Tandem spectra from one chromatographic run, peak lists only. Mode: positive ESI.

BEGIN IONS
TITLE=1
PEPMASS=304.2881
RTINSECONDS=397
91.051 100
92.055 7
212.229 93
213.232 11
304.288 75
END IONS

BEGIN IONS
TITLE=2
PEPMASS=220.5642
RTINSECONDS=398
77.037 17
95.046 12
105.030 87
106.035 7
139.001 4
150.979 18
160.985 17
168.987 12
178.995 53
197.004 66
198.010 5
215.014 100
216.017 5
END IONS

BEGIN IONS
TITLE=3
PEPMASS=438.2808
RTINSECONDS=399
84.077 2
98.979 3
105.028 2
142.020 2
149.054 6
155.003 6
155.064 7
163.069 3
180.980 2
209.052 2
215.014 2
266.273 100
267.276 25
284.283 23
285.285 4
364.245 8
420.271 4
438.281 15
END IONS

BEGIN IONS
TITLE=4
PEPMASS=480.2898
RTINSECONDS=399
86.095 5
95.083 6
104.103 51
105.030 14
109.099 5
121.093 4
124.994 12
149.054 55
149.129 5
155.003 6
163.069 10
184.065 44
233.067 13
265.243 8
308.280 10
339.276 100
340.279 23
478.301 5
END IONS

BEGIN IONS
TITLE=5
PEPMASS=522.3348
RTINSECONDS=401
86.094 4
104.103 22
124.994 6
184.066 100
185.069 6
258.099 3
339.275 3
504.325 5
522.333 21
END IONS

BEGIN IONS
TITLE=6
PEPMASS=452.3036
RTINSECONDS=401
89.056 20
101.092 11
105.029 15
111.039 13
145.116 27
149.053 15
155.064 100
157.079 29
163.025 9
163.126 46
173.072 18
215.013 8
217.098 10
255.147 13
261.125 10
295.062 42
317.183 20
331.138 15
END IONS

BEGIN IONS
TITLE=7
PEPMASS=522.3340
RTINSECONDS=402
86.093 4
104.102 23
124.995 5
184.065 100
185.069 6
258.098 3
339.275 4
504.325 4
522.335 22
END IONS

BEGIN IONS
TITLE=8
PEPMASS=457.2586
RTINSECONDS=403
105.030 1
121.061 1
143.082 1
147.110 1
149.053 1
163.068 1
197.005 1
295.058 1
313.143 1
454.171 6
455.175 2
455.249 1
457.259 100
END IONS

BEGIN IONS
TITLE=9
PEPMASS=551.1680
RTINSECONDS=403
105.029 10
149.053 100
150.057 10
163.068 3
193.078 7
548.359 3
END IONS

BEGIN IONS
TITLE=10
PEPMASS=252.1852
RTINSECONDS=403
80.047 17
93.052 5
94.062 27
105.030 3
106.062 3
126.050 4
136.107 25
138.122 16
150.121 100
151.124 10
164.137 54
165.139 5
182.108 13
196.125 12
197.004 3
206.182 58
207.186 7
252.185 50
END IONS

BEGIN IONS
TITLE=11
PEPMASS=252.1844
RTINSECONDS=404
80.047 14
93.055 5
94.061 24
105.030 5
126.049 5
136.106 21
138.122 11
150.121 100
151.124 9
164.135 44
178.993 5
182.109 12
196.127 7
197.001 6
206.181 43
207.184 8
215.013 10
252.185 36
END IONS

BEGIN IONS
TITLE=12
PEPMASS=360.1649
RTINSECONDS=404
105.029 91
106.032 6
163.068 100
164.072 9
178.994 4
197.003 6
215.013 11
END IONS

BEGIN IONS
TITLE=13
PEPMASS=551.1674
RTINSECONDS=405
105.029 19
149.053 100
150.057 10
163.068 25
164.070 3
184.065 5
193.076 6
333.080 22
334.084 3
548.361 12
549.360 4
END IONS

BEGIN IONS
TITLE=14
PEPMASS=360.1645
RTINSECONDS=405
105.029 97
106.032 7
163.068 100
164.071 10
178.993 4
197.004 6
215.013 11
END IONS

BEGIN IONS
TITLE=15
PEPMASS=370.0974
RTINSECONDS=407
95.046 4
105.029 100
106.032 8
163.069 42
164.070 5
209.017 5
253.005 9
311.044 2
316.998 3
357.024 2
368.242 19
END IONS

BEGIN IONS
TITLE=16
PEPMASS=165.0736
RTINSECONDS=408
77.036 20
95.045 32
96.048 3
105.030 100
106.034 13
END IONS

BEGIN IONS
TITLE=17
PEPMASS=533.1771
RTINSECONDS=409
105.029 85
106.032 7
149.053 8
163.068 100
164.071 12
197.003 9
215.013 13
301.096 32
319.034 10
362.111 78
363.114 10
381.084 13
399.093 56
400.096 13
503.115 91
504.118 27
521.124 31
522.128 10
END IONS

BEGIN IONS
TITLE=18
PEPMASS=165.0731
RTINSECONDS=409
77.036 19
78.039 2
95.045 29
96.049 3
105.030 100
106.034 14
END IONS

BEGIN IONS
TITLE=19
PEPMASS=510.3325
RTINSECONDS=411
86.093 6
104.102 39
105.028 26
124.993 7
163.068 29
184.064 100
185.068 5
215.013 5
301.095 10
319.035 5
339.275 4
362.111 32
381.085 4
399.094 17
503.114 25
504.118 8
508.353 18
510.334 15
END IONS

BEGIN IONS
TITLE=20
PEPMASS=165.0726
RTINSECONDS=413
77.036 21
78.039 2
95.044 32
96.048 3
105.030 100
106.033 10
END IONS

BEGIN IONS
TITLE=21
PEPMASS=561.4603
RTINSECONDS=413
89.056 14
95.081 7
102.063 5
121.059 13
124.075 7
133.080 18
165.082 5
177.103 8
247.193 7
291.219 5
293.232 6
307.248 9
321.262 7
405.351 7
419.365 8
463.355 6
543.450 11
561.461 100
END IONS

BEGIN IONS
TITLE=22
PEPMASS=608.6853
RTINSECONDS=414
89.056 56
102.063 18
121.059 45
124.075 20
133.080 100
144.070 30
147.073 16
165.083 18
166.082 24
177.104 54
188.094 14
221.128 15
247.194 48
248.197 14
291.218 24
407.185 31
451.209 33
495.231 23
END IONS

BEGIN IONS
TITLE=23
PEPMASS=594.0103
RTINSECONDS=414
87.041 13
89.056 64
102.064 17
121.059 42
124.075 25
133.079 100
144.070 29
147.075 20
165.082 15
166.082 18
177.104 50
221.127 13
247.194 50
291.219 28
363.160 13
407.184 34
451.209 32
495.232 22
END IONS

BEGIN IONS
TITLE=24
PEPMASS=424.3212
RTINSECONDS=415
81.066 5
85.025 84
121.060 7
121.095 4
133.095 5
144.096 19
145.097 5
147.109 9
152.987 5
161.123 5
165.080 10
180.979 10
319.183 6
337.188 43
338.194 9
355.195 15
356.202 5
424.321 100
END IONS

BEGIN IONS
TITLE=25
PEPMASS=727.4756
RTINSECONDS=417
89.062 53
102.071 16
121.068 28
124.084 21
133.089 100
144.081 17
147.084 15
155.103 13
165.095 15
166.095 15
177.116 45
247.211 53
291.239 42
407.214 13
451.241 13
724.446 59
724.950 49
725.452 27
END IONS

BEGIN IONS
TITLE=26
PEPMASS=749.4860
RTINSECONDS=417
89.062 56
102.071 18
121.068 26
124.083 20
133.089 100
144.080 21
147.084 15
165.094 20
166.094 21
177.117 56
247.212 58
291.239 49
407.214 17
451.241 20
746.460 79
746.964 68
747.466 38
747.969 15
END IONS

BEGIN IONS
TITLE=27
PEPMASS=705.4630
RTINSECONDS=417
89.062 51
102.070 17
121.068 28
124.084 20
133.089 100
144.081 15
146.097 14
147.084 15
155.103 13
165.094 19
166.095 13
177.116 48
247.211 58
291.238 43
451.240 13
702.432 67
702.936 57
703.437 26
END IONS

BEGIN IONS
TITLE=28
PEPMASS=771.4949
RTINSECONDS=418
89.063 10
121.067 4
124.084 3
133.089 18
144.081 6
165.095 4
166.095 5
177.117 10
188.108 3
221.144 3
247.211 11
291.239 9
407.214 3
451.241 3
768.473 15
768.978 14
769.482 7
771.483 100
END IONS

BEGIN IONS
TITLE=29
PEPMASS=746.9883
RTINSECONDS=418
87.047 13
89.062 52
102.071 13
121.068 21
124.084 17
133.089 100
144.081 23
147.084 13
165.094 17
166.094 21
177.116 50
188.108 11
221.144 13
247.212 60
291.239 46
407.214 15
451.241 18
495.270 13
END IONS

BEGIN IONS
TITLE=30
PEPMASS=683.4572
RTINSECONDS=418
89.063 55
102.072 18
121.069 34
124.085 20
133.091 100
144.082 18
146.099 14
147.086 16
165.097 20
166.097 16
177.119 46
247.215 64
291.243 43
407.218 15
451.247 18
680.427 93
680.929 70
681.431 37
END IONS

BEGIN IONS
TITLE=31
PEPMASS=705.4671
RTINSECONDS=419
89.063 51
102.073 16
121.069 32
124.086 19
133.091 100
144.082 22
147.086 17
165.097 18
166.097 17
177.119 48
247.215 61
291.243 45
407.219 17
451.246 17
702.441 99
702.944 75
703.445 40
703.950 15
END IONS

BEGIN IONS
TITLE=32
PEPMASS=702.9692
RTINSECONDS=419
87.047 14
89.063 56
102.072 15
121.069 33
124.085 15
133.091 100
144.083 23
147.085 15
165.097 22
166.097 19
177.119 47
221.146 14
247.214 66
248.217 12
291.243 49
407.219 18
451.247 16
495.275 13
END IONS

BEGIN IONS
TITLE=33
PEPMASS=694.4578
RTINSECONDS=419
85.105 13
87.048 13
89.063 56
121.069 26
133.091 100
144.082 25
147.086 19
165.098 16
166.098 19
177.119 50
221.146 14
247.215 62
291.242 50
407.220 28
451.246 32
495.276 22
669.407 21
669.907 15
END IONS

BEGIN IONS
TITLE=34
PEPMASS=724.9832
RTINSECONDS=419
87.048 11
89.063 52
121.069 24
124.086 15
133.091 100
144.083 27
147.086 17
165.096 18
166.096 20
177.118 50
188.110 12
221.146 14
247.215 60
248.218 13
291.242 46
407.219 15
451.247 16
495.274 12
END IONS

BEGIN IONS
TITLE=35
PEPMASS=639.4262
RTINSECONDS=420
89.064 46
102.072 14
121.069 31
124.085 13
133.091 73
144.083 16
147.086 15
165.097 15
166.097 12
177.119 33
247.215 50
291.243 26
407.219 12
451.248 16
636.401 100
636.902 61
637.404 38
637.906 13
END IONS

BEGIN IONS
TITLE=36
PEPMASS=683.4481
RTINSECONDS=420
89.064 48
121.069 32
124.086 18
133.091 81
144.083 20
147.086 17
165.097 18
166.097 17
177.119 43
221.147 14
247.215 57
291.243 36
407.220 16
451.249 23
495.275 14
680.429 100
680.932 65
681.433 39
END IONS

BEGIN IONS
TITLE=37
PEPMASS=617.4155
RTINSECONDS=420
89.064 42
102.072 14
121.070 34
124.086 13
133.091 65
144.083 14
147.086 14
165.098 15
177.119 30
247.216 47
291.244 24
407.219 12
451.248 13
495.276 11
614.387 100
614.889 67
615.390 32
615.892 11
END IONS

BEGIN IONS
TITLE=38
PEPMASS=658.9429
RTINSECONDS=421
89.064 52
102.072 13
121.070 38
124.086 13
133.091 100
144.083 28
147.086 20
165.098 20
166.097 21
177.119 55
188.111 13
221.147 14
247.216 72
248.219 13
291.243 45
407.219 24
451.248 28
495.277 17
END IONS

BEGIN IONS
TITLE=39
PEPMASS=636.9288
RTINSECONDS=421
85.105 12
89.064 61
102.071 14
121.070 38
124.086 13
133.091 100
144.082 24
147.086 17
165.098 22
166.097 22
177.118 47
188.111 14
221.148 13
247.215 70
291.243 44
407.220 19
451.247 24
495.277 16
END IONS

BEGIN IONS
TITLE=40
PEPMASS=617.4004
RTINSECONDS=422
89.064 7
102.072 2
121.069 6
133.091 9
144.082 3
147.086 2
165.098 3
166.097 2
177.119 5
247.215 7
291.242 4
407.219 3
451.247 3
495.275 2
614.385 17
614.888 11
615.388 6
617.395 100
END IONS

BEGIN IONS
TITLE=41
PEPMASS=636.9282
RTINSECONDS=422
85.105 12
89.064 60
102.072 15
121.069 40
124.086 11
133.091 100
144.083 29
147.086 19
165.097 21
166.096 19
177.119 48
221.147 18
247.215 68
291.243 41
337.119 13
407.219 22
451.247 23
495.275 15
END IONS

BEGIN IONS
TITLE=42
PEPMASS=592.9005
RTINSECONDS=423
87.047 12
89.064 62
102.072 16
121.069 58
124.085 16
133.091 100
144.083 30
147.086 26
149.102 19
165.097 27
166.097 20
177.118 47
247.215 66
248.218 14
291.242 34
407.219 22
451.246 27
495.277 19
END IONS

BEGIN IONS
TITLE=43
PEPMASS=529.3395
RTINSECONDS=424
89.063 6
121.069 10
133.091 11
147.085 2
165.096 3
177.118 4
184.080 3
221.147 2
247.215 9
291.242 3
341.317 3
407.219 3
451.248 3
495.275 2
526.328 20
526.830 16
527.333 6
529.337 100
END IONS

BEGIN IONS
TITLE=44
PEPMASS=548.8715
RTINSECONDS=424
89.063 92
121.069 92
133.091 100
135.084 20
144.081 29
147.085 27
149.066 45
149.101 21
163.081 33
165.096 39
166.096 26
177.119 61
247.214 89
291.241 43
299.149 48
407.219 29
451.245 36
495.276 32
END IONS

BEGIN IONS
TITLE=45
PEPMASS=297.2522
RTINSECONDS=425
67.058 6
79.058 4
81.073 17
83.089 4
93.073 8
95.089 25
107.089 6
109.105 19
121.105 10
123.121 5
135.122 7
141.131 5
151.153 7
169.128 16
169.164 33
183.144 100
184.147 12
251.245 15
END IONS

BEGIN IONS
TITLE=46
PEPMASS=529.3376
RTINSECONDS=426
89.063 9
121.069 15
133.090 11
144.082 4
177.119 5
184.079 4
247.214 8
291.243 4
341.316 7
342.318 4
407.214 4
451.244 3
495.273 3
526.326 15
526.658 3
526.828 12
527.331 11
529.335 100
END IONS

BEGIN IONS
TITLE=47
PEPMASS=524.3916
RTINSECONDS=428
86.100 4
104.111 24
125.005 5
184.080 100
185.083 6
258.120 3
341.319 4
506.381 5
524.392 25
END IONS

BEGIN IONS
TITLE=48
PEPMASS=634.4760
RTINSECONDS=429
89.063 45
121.069 31
133.091 100
135.087 15
147.086 24
165.097 30
177.119 47
221.147 13
247.214 81
248.218 12
261.233 15
291.242 89
292.247 22
335.269 12
337.117 89
338.120 16
407.219 16
617.452 27
END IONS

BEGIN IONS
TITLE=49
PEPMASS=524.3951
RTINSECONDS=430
86.101 5
104.112 25
125.005 5
184.081 100
185.085 7
258.122 3
341.321 4
506.384 4
524.396 21
END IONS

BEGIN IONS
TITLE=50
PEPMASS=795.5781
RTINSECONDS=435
89.064 1
133.092 1
177.119 1
793.563 2
795.578 100
END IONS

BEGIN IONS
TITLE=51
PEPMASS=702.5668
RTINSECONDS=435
85.105 10
89.064 47
111.122 7
113.137 9
117.095 8
127.153 7
133.091 100
134.094 8
177.119 55
183.218 6
221.146 14
265.176 8
315.301 10
365.148 6
503.328 11
685.539 30
686.541 11
702.567 52
END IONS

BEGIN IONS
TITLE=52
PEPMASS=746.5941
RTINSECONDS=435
85.104 9
89.064 45
113.136 7
117.096 7
127.153 8
133.091 100
175.103 7
177.119 54
178.125 5
183.217 8
221.147 15
265.174 8
271.273 5
315.301 9
547.354 7
729.566 31
730.571 10
746.595 68
END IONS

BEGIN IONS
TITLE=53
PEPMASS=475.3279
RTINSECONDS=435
85.105 4
89.064 8
102.073 3
133.090 12
144.082 2
177.118 7
221.149 2
251.090 2
277.102 2
333.205 2
449.182 4
450.307 3
450.803 3
472.318 36
472.819 25
473.363 62
473.828 2
475.327 100
END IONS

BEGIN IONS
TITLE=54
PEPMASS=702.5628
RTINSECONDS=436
71.090 6
85.105 11
87.048 6
89.063 44
99.121 6
111.121 7
113.137 9
117.096 6
131.076 6
133.091 100
177.119 49
221.147 13
271.272 6
315.300 7
503.323 9
685.534 25
686.540 8
702.563 44
END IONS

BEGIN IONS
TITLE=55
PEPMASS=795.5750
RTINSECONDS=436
133.091 1
792.624 1
793.558 1
795.575 100
END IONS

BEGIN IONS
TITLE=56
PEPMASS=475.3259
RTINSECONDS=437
73.033 2
89.064 9
102.072 2
133.091 12
144.084 2
177.119 5
207.058 2
251.090 3
277.109 2
333.201 2
431.177 2
449.182 2
450.300 2
472.316 37
472.819 26
473.363 54
473.817 2
475.325 100
END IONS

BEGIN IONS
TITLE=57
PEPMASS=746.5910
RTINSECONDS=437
85.105 10
89.063 38
99.121 7
113.137 8
117.095 7
127.152 6
133.091 100
134.094 7
177.119 57
183.217 6
221.146 16
265.175 6
271.272 7
315.302 10
547.353 7
729.564 27
730.566 11
746.592 65
END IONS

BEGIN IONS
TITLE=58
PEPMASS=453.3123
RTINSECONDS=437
71.088 3
85.105 5
89.064 18
124.084 2
133.090 21
177.116 7
205.061 3
233.078 5
251.089 8
277.107 10
365.155 3
428.288 3
428.791 3
450.302 75
450.804 45
451.305 13
451.809 2
453.311 100
END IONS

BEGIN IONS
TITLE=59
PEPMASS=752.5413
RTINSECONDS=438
751.538 100
752.541 39
END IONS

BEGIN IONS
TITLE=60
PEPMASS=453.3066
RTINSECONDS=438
71.089 4
85.103 3
89.063 17
133.089 16
177.115 8
207.059 4
223.064 4
233.076 5
251.059 4
251.086 6
277.103 8
333.194 3
428.284 5
450.297 67
450.798 52
451.298 11
451.802 4
453.304 100
END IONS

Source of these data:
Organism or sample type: Homo sapiens
Acquired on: maXis
Preparation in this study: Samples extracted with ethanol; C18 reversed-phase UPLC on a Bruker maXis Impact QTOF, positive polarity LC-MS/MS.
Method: C18 RP-UPLC maXis Impact positive mode
Material: feces
Clinical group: healthy late preterm infant
